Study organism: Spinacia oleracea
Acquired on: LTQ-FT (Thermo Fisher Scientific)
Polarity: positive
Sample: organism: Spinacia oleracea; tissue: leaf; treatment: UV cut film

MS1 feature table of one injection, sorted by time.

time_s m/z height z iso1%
695 614.308 1.1e4 - -
695 691.094 1.1e4 - -
695 552.877 9.8e3 - -
695 789.818 8.8e3 - -
697 350.117 1.6e4 1 12
697 236.184 9.6e3 - -
699 551.353 1.1e4 - -
705 691.107 1.1e4 - -
705 614.318 1.1e4 - -
705 789.831 7.9e3 - -
705 394.923 7.7e3 - -
707 344.486 1.7e4 3 91
707 325.479 9.2e3 - -
709 811.919 2.2e4 - -
710 350.117 1.6e4 1 20
710 236.184 8.4e3 - -
712 348.071 1.9e4 - -
712 344.486 1.4e4 - -
712 394.909 9.2e3 - -
714 614.300 2.7e4 - -
714 691.084 2.7e4 - -
714 552.871 2.3e4 - -
714 789.807 2.0e4 - -
714 394.913 1.7e4 - -
714 502.612 1.7e4 - -
714 425.288 1.6e4 - -
714 460.727 1.5e4 - -
714 921.437 1.5e4 - -
714 368.583 1.2e4 - -
714 541.282 8.6e3 - -
714 345.550 8.1e3 - -
714 324.207 7.5e3 - -
715 691.072 2.8e4 - -
715 614.290 2.6e4 - -
715 394.092 2.4e4 - -
715 552.862 2.2e4 - -
715 308.085 2.1e4 2 31
715 394.904 1.7e4 - -
715 425.281 1.7e4 - -
715 460.720 1.5e4 - -
715 502.603 1.4e4 - -
715 403.097 1.4e4 - -
715 306.580 1.3e4 - -
715 368.577 1.0e4 - -
715 153.792 8.1e3 - -
717 614.280 2.0e4 - -
717 350.117 1.9e4 - -
717 789.781 1.7e4 - -
717 552.853 1.6e4 - -
718 691.101 1.5e4 - -
718 614.314 1.4e4 - -
718 552.884 1.2e4 - -
718 394.919 1.1e4 - -
718 425.298 1.0e4 - -
718 502.623 9.2e3 - -
718 460.739 9.1e3 - -
720 535.189 9.0e3 - -
723 1118.724 1.9e4 1 68
723 236.184 1.1e4 - -
723 469.354 8.6e3 - -
727 245.077 1.7e4 - -
731 425.302 7.4e3 - -
735 535.188 7.6e3 - -
737 404.924 1.8e4 - -
737 789.795 9.7e3 - -
738 1105.692 7.8e3 - -
740 691.089 1.4e4 - -
740 1105.724 8.0e3 - -
740 812.418 7.6e3 - -
742 376.162 2.4e4 - -
742 469.354 9.2e3 - -
744 405.175 1.4e4 - -
744 394.928 1.3e4 - -
744 173.128 1.2e4 - -
744 614.310 1.2e4 - -
744 460.748 1.1e4 - -
744 753.067 7.6e3 - -
744 380.301 7.6e3 - -
746 173.128 1.7e4 - -
746 1232.793 1.7e4 1 64
746 552.884 1.7e4 - -
746 1382.166 1.5e4 - -
746 398.203 1.4e4 - -
746 921.456 1.3e4 - -
746 1105.745 1.3e4 - -
746 394.917 1.0e4 - -
746 460.741 9.5e3 - -
746 321.166 9.1e3 - -
746 425.295 9.0e3 - -
746 132.102 8.5e3 - -
746 425.286 8.2e3 - -
746 359.733 7.5e3 - -
748 691.077 1.9e4 - -
748 789.797 1.4e4 - -
748 610.212 8.0e3 - -
750 236.184 9.6e3 - -
752 182.081 2.1e4 - -
752 552.908 1.1e4 - -
752 223.107 8.1e3 - -
753 332.642 1.6e4 - -
